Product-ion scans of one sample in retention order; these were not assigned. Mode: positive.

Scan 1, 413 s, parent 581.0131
{"ions": [[89.058, 2.4], [121.065, 2.8], [133.085, 5.2], [166.091, 1.7], [177.112, 2.3], [247.207, 1.8], [419.229, 1.4], [495.262, 2.0], [578.365, 10.6], [578.667, 8.3], [578.870, 7.6], [579.005, 8.4], [579.339, 4.8], [581.010, 100.0]]}

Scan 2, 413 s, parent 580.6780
{"ions": [[89.060, 2.8], [121.064, 2.5], [133.086, 3.2], [144.078, 1.5], [177.112, 1.6], [291.232, 1.4], [407.204, 1.7], [451.233, 1.8], [495.255, 1.3], [578.366, 8.4], [578.671, 9.3], [578.869, 4.6], [579.004, 7.3], [580.676, 100.0]]}

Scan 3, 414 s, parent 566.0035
{"ions": [[89.060, 2.5], [121.064, 1.3], [133.085, 4.5], [144.075, 1.9], [177.111, 2.7], [247.206, 1.6], [407.204, 1.6], [451.232, 2.4], [495.265, 1.3], [534.342, 1.6], [563.406, 2.2], [563.993, 9.7], [564.329, 8.2], [566.001, 100.0]]}

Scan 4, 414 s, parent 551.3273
{"ions": [[89.060, 1.4], [102.067, 2.4], [121.065, 2.6], [133.086, 4.3], [144.078, 1.7], [177.112, 3.0], [233.070, 1.7], [247.206, 1.6], [407.207, 2.5], [451.236, 1.9], [495.256, 1.4], [549.322, 12.5], [549.654, 14.2], [551.326, 100.0]]}

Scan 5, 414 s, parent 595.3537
{"ions": [[89.060, 1.8], [133.083, 1.6], [144.077, 1.4], [177.115, 2.0], [247.202, 2.0], [319.193, 1.7], [363.182, 1.5], [551.329, 1.7], [551.673, 2.2], [566.009, 2.1], [592.424, 1.8], [593.347, 9.1], [593.683, 3.8], [595.354, 100.0]]}

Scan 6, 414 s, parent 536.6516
{"ions": [[89.059, 2.9], [121.064, 3.2], [133.085, 4.0], [199.092, 1.7], [271.157, 2.0], [287.148, 1.7], [407.206, 1.8], [451.232, 3.0], [495.258, 2.4], [534.342, 18.3], [534.643, 17.7], [534.844, 14.2], [534.977, 9.1], [536.649, 100.0]]}

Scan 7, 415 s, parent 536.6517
{"ions": [[89.060, 5.1], [121.063, 2.9], [133.086, 5.2], [165.092, 1.8], [177.112, 3.7], [233.069, 3.2], [247.209, 2.1], [407.214, 2.0], [451.234, 3.1], [534.343, 22.5], [534.644, 19.1], [534.844, 15.2], [534.979, 13.1], [536.650, 100.0]]}

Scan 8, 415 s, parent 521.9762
{"ions": [[89.060, 5.1], [121.065, 3.1], [133.086, 5.9], [177.112, 2.7], [233.072, 2.8], [407.207, 3.2], [451.228, 4.5], [490.309, 3.5], [495.253, 2.8], [519.383, 14.7], [519.969, 23.4], [520.303, 18.2], [520.394, 2.7], [521.975, 100.0]]}

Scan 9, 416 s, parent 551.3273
{"ions": [[89.059, 4.2], [91.054, 1.6], [121.065, 3.6], [133.088, 3.4], [177.113, 2.3], [189.046, 1.7], [218.102, 1.9], [287.149, 1.9], [289.263, 1.6], [451.236, 2.5], [507.292, 3.1], [549.324, 13.0], [549.651, 5.1], [551.326, 100.0]]}

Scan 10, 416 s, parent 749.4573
{"ions": [[89.059, 1.2], [121.066, 0.6], [124.082, 0.5], [133.086, 2.0], [144.075, 0.5], [146.094, 0.5], [177.113, 1.0], [221.139, 0.5], [247.206, 1.2], [291.235, 1.3], [451.231, 0.7], [746.443, 1.1], [746.954, 1.1], [749.455, 100.0]]}

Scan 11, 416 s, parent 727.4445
{"ions": [[89.059, 0.8], [102.068, 0.6], [121.065, 0.7], [124.081, 0.7], [133.086, 2.0], [165.091, 0.8], [177.113, 1.0], [247.206, 0.8], [291.233, 1.3], [724.437, 1.0], [724.942, 0.8], [727.441, 100.0]]}

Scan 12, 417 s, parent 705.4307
{"ions": [[89.059, 1.1], [121.066, 0.6], [133.086, 1.9], [177.113, 0.9], [247.206, 1.2], [291.234, 0.8], [662.380, 0.6], [702.425, 1.3], [702.926, 0.8], [703.433, 0.6], [705.430, 100.0]]}

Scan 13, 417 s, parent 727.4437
{"ions": [[89.059, 1.3], [133.086, 2.2], [177.112, 0.9], [247.210, 0.9], [291.234, 1.0], [661.398, 0.5], [724.442, 0.7], [724.932, 0.8], [725.450, 0.6], [727.442, 100.0]]}

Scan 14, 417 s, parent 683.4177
{"ions": [[89.058, 0.9], [133.086, 1.3], [177.115, 0.8], [247.208, 1.0], [640.363, 0.5], [680.406, 1.6], [680.906, 0.8], [683.415, 100.0]]}

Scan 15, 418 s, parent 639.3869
{"ions": [[89.059, 1.1], [121.065, 1.2], [124.079, 0.6], [133.086, 1.4], [177.113, 0.7], [247.206, 0.6], [291.231, 0.6], [596.325, 0.6], [636.375, 1.6], [636.875, 0.9], [637.381, 0.8], [639.386, 100.0]]}

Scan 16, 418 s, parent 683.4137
{"ions": [[89.059, 0.7], [124.080, 0.6], [133.085, 1.9], [165.092, 0.7], [177.113, 1.1], [247.207, 0.6], [287.142, 0.6], [291.235, 1.2], [617.375, 0.9], [680.405, 1.6], [680.894, 0.8], [681.399, 0.9], [683.412, 100.0]]}

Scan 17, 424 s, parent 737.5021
{"ions": [[705.408, 0.7], [734.442, 2.9], [734.946, 1.8], [735.448, 2.0], [737.503, 100.0]]}

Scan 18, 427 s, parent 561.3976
{"ions": [[560.352, 0.5], [561.397, 100.0]]}

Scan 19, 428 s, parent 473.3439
{"ions": [[133.085, 0.6], [473.344, 100.0]]}

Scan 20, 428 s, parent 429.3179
{"ions": [[428.270, 1.4], [429.317, 100.0]]}

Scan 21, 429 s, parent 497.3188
{"ions": [[71.083, 0.9], [89.059, 1.2], [133.086, 2.6], [184.073, 0.5], [379.155, 1.0], [397.175, 1.0], [494.314, 3.3], [494.811, 2.8], [495.310, 1.7], [495.811, 1.0], [497.318, 100.0]]}

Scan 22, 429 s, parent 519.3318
{"ions": [[133.083, 1.4], [516.322, 2.6], [516.821, 1.5], [517.371, 94.4], [519.331, 100.0]]}

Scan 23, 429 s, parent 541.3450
{"ions": [[80.054, 0.5], [89.060, 1.4], [133.085, 1.5], [177.110, 1.2], [433.187, 0.5], [538.340, 1.8], [538.840, 2.0], [539.343, 0.7], [541.344, 100.0]]}

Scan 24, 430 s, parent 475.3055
{"ions": [[89.059, 3.0], [133.087, 1.2], [472.294, 3.9], [472.798, 2.8], [473.344, 100.0], [475.305, 93.5]]}

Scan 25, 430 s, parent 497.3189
{"ions": [[89.059, 1.3], [133.086, 1.8], [379.166, 0.6], [385.175, 0.6], [415.184, 0.8], [433.194, 0.5], [494.308, 2.2], [494.811, 3.1], [495.315, 1.4], [497.318, 100.0]]}

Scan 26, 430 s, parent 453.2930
{"ions": [[89.058, 3.0], [102.064, 1.1], [133.084, 2.6], [177.110, 1.0], [233.068, 0.9], [251.078, 0.8], [321.118, 0.8], [385.179, 1.8], [450.284, 7.0], [450.784, 4.1], [451.285, 1.6], [453.291, 100.0]]}

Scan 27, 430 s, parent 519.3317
{"ions": [[89.058, 1.1], [133.084, 1.0], [177.112, 1.2], [233.066, 0.6], [516.324, 3.0], [516.827, 1.8], [517.370, 40.3], [519.331, 100.0]]}

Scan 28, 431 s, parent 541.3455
{"ions": [[89.058, 1.3], [133.086, 0.8], [475.293, 0.6], [538.333, 1.9], [538.834, 1.7], [539.339, 1.2], [539.832, 0.6], [541.345, 100.0]]}

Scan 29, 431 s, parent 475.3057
{"ions": [[73.028, 0.9], [80.053, 0.6], [89.059, 2.1], [102.066, 0.5], [133.086, 1.3], [134.088, 0.6], [189.042, 0.5], [331.171, 0.5], [450.281, 1.1], [472.296, 3.7], [472.797, 4.8], [473.263, 0.6], [473.344, 40.0], [475.305, 100.0]]}

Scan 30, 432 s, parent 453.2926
{"ions": [[89.058, 3.1], [124.079, 0.9], [133.084, 2.6], [177.113, 0.6], [189.043, 0.7], [233.069, 1.6], [277.099, 0.8], [335.188, 0.9], [450.283, 8.3], [450.784, 7.1], [451.284, 1.3], [451.782, 0.6], [453.292, 100.0]]}

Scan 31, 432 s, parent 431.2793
{"ions": [[89.059, 5.5], [124.083, 1.5], [133.086, 2.7], [177.112, 1.7], [189.040, 1.4], [227.102, 1.6], [233.068, 2.3], [277.097, 1.9], [340.723, 1.5], [406.257, 1.2], [428.268, 7.7], [428.770, 8.3], [429.318, 85.4], [431.278, 100.0]]}

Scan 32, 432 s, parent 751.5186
{"ions": [[751.518, 100.0]]}

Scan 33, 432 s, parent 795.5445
{"ions": [[795.545, 100.0]]}

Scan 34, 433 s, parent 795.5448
{"ions": [[795.545, 100.0]]}

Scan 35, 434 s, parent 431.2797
{"ions": [[85.100, 1.7], [89.059, 3.5], [133.085, 4.8], [145.015, 1.7], [233.072, 3.0], [311.292, 1.2], [428.272, 8.9], [428.771, 7.2], [429.268, 1.8], [429.318, 20.1], [431.278, 100.0]]}

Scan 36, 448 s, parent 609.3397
{"ions": [[133.084, 0.8], [296.199, 0.7], [325.201, 2.0], [607.325, 31.3], [609.342, 100.0]]}

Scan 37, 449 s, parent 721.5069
{"ions": [[719.504, 0.5], [721.508, 100.0]]}

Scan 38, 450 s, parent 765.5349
{"ions": [[445.231, 4.0], [446.239, 1.3], [765.534, 100.0]]}

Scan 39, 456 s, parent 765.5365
{"ions": [[765.534, 100.0]]}

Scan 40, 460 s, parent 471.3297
{"ions": [[471.329, 100.0]]}

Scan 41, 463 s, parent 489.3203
{"ions": [[423.321, 11.9], [424.332, 7.1], [469.331, 49.2], [470.332, 13.9], [471.335, 5.5], [487.358, 100.0], [489.322, 14.2]]}

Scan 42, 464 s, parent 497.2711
{"ions": [[267.158, 6.9], [285.172, 9.6], [395.198, 11.0], [441.202, 13.5], [442.215, 6.9], [497.273, 100.0]]}

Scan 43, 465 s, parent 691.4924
{"ions": [[631.421, 5.4], [691.495, 100.0]]}

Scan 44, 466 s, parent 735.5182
{"ions": [[615.422, 6.5], [616.429, 4.4], [644.016, 3.9], [733.503, 3.5], [735.521, 100.0]]}

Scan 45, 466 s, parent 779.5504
{"ions": [[776.532, 4.6], [779.550, 100.0]]}

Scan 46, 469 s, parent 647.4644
{"ions": [[80.947, 2.1], [338.108, 2.5], [647.469, 100.0]]}

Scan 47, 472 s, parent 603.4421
{"ions": [[365.128, 3.0], [601.432, 2.8], [603.442, 100.0]]}

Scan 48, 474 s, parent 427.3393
{"ions": [[425.351, 6.4], [427.338, 100.0]]}

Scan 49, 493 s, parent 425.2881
{"ions": [[81.072, 5.1], [425.285, 100.0]]}

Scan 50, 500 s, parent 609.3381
{"ions": [[607.324, 42.7], [609.338, 100.0]]}

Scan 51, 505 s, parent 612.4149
{"ions": [[609.345, 19.5], [609.480, 5.0], [610.345, 17.7], [612.412, 100.0]]}

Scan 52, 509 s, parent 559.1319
{"ions": [[559.131, 100.0], [559.376, 2.8], [559.420, 6.8]]}

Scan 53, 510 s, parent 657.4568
{"ions": [[657.363, 2.9], [657.456, 100.0]]}

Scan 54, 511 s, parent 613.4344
{"ions": [[283.264, 4.4], [610.347, 3.6], [611.412, 22.4], [611.911, 9.2], [613.429, 100.0]]}

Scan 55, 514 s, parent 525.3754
{"ions": [[507.416, 5.3], [522.596, 11.8], [523.360, 4.4], [523.603, 3.8], [525.378, 100.0]]}

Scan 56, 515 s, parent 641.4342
{"ions": [[638.612, 5.5], [639.610, 5.6], [641.435, 100.0]]}

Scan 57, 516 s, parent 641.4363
{"ions": [[135.000, 5.1], [283.264, 6.6], [311.294, 4.8], [639.416, 4.6], [641.435, 100.0]]}

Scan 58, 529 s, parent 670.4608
{"ions": [[184.889, 3.4], [670.459, 100.0]]}

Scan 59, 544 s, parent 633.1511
{"ions": [[223.060, 1.1], [225.060, 1.4], [341.021, 0.8], [355.069, 0.9], [356.069, 2.0], [357.070, 2.6], [358.063, 1.1], [360.034, 0.7], [361.029, 0.7], [375.082, 0.9], [633.151, 100.0]]}

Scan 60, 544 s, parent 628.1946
{"ions": [[223.064, 35.4], [267.001, 22.2], [281.048, 31.2], [285.011, 14.6], [286.009, 9.8], [299.062, 20.3], [300.064, 13.4], [341.017, 11.7], [355.069, 100.0], [356.068, 39.0], [357.072, 13.6], [359.030, 13.9], [371.101, 18.6], [429.085, 9.9]]}

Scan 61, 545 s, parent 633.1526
{"ions": [[184.891, 3.8], [223.068, 3.5], [357.071, 6.0], [358.064, 4.1], [633.151, 100.0]]}

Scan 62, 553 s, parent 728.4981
{"ions": [[90.975, 3.6], [725.492, 5.7], [725.825, 4.7], [726.502, 3.1], [728.499, 100.0]]}

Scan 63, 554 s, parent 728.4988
{"ions": [[706.481, 2.1], [724.836, 2.1], [725.168, 2.1], [725.496, 4.8], [725.828, 3.8], [726.152, 2.3], [726.489, 4.5], [728.499, 100.0]]}

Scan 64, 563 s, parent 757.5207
{"ions": [[184.067, 5.4], [284.811, 7.9], [757.522, 100.0]]}

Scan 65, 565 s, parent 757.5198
{"ions": [[80.946, 2.2], [184.072, 5.2], [757.518, 100.0]]}

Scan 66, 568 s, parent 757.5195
{"ions": [[184.071, 2.2], [185.078, 1.4], [757.520, 100.0]]}

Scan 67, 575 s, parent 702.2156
{"ions": [[184.071, 36.0], [207.030, 14.8], [223.062, 52.3], [281.049, 23.6], [285.010, 19.9], [299.065, 40.6], [341.020, 33.1], [342.023, 17.9], [355.071, 100.0], [356.071, 43.8], [359.033, 34.6], [360.030, 17.2], [372.105, 18.7], [429.089, 18.9]]}

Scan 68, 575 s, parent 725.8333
{"ions": [[724.826, 6.7], [725.146, 6.6], [725.498, 75.1], [725.831, 100.0], [726.166, 68.2]]}

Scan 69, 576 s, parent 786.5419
{"ions": [[184.075, 15.6], [783.563, 3.0], [784.588, 2.4], [786.544, 100.0]]}

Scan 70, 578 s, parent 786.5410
{"ions": [[184.071, 6.4], [284.817, 2.9], [786.540, 100.0]]}

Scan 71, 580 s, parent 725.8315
{"ions": [[725.497, 79.4], [725.831, 100.0], [725.920, 3.1], [726.167, 69.6]]}

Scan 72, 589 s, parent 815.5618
{"ions": [[814.552, 3.2], [815.059, 2.5], [815.562, 100.0]]}

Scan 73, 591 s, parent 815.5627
{"ions": [[184.071, 2.4], [815.562, 100.0]]}

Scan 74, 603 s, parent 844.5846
{"ions": [[337.107, 1.7], [342.771, 1.9], [844.585, 100.0]]}

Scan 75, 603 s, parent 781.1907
{"ions": [[147.065, 1.9], [223.066, 2.8], [281.050, 1.5], [341.014, 2.2], [355.067, 2.9], [356.069, 3.6], [357.066, 4.0], [360.029, 1.4], [371.103, 1.7], [373.103, 1.6], [431.088, 2.0], [725.828, 1.9], [726.164, 2.3], [781.188, 100.0]]}

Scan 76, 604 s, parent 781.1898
{"ions": [[268.998, 2.5], [281.053, 2.9], [282.055, 2.3], [299.065, 3.2], [301.057, 3.0], [355.070, 7.3], [357.072, 2.7], [372.101, 3.7], [373.102, 2.3], [725.829, 4.5], [726.174, 4.2], [781.191, 100.0]]}

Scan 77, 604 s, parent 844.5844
{"ions": [[843.575, 9.2], [844.078, 5.8], [844.436, 1.2], [844.583, 100.0]]}

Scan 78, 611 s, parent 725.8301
{"ions": [[99.081, 4.8], [115.965, 5.6], [137.105, 4.8], [190.901, 8.8], [685.446, 6.7], [723.570, 6.4], [725.831, 100.0]]}

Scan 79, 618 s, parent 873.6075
{"ions": [[190.903, 2.6], [284.817, 2.1], [873.607, 100.0]]}

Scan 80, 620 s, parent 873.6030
{"ions": [[117.959, 2.0], [190.900, 6.3], [438.275, 2.3], [554.876, 2.6], [873.604, 100.0]]}

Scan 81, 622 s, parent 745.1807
{"ions": [[117.960, 4.9], [184.067, 5.1], [360.031, 5.7], [745.182, 100.0]]}

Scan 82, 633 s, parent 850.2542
{"ions": [[223.062, 35.4], [281.051, 23.3], [285.008, 14.1], [297.081, 19.5], [299.061, 37.3], [341.018, 17.3], [355.070, 100.0], [356.072, 42.6], [357.068, 20.9], [359.025, 24.9], [371.100, 38.6], [372.102, 16.7], [429.086, 19.6], [430.096, 13.1]]}

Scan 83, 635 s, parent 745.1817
{"ions": [[363.129, 2.4], [467.822, 3.4], [541.257, 2.3], [745.180, 100.0]]}

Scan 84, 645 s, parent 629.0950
{"ions": [[357.064, 5.7], [629.095, 100.0]]}

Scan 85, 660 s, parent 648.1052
{"ions": [[117.959, 8.3], [337.106, 13.4], [648.107, 100.0]]}

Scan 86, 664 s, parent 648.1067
{"ions": [[337.105, 3.2], [648.106, 100.0]]}

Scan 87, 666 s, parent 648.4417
{"ions": [[117.958, 1.8], [337.101, 2.1], [648.441, 100.0]]}

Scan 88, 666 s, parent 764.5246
{"ions": [[763.509, 2.6], [764.191, 71.1], [764.527, 100.0], [764.860, 58.3]]}

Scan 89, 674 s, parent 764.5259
{"ions": [[438.281, 1.4], [496.327, 1.2], [525.849, 0.9], [554.377, 0.8], [679.471, 1.0], [764.527, 100.0]]}

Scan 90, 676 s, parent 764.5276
{"ions": [[496.336, 1.1], [525.344, 1.7], [583.393, 0.9], [759.596, 0.9], [764.525, 100.0]]}

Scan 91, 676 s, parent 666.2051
{"ions": [[115.964, 29.1], [129.986, 26.1], [604.530, 19.5], [663.490, 29.6], [666.207, 100.0]]}

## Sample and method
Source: Homo sapiens
Instrument: maXis
Study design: Pregnant participants took a probiotic supplement intended to promote a vaginal microbiome associated with lower risk of spontaneous preterm birth. Vaginal swabs, rectal swabs and urine were collected before and after supplementation and profiled by untargeted LC-MS/MS.
Method: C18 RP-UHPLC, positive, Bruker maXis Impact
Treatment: before probiotic supplement
Clinical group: pregnant
Material: vaginal swab
Title: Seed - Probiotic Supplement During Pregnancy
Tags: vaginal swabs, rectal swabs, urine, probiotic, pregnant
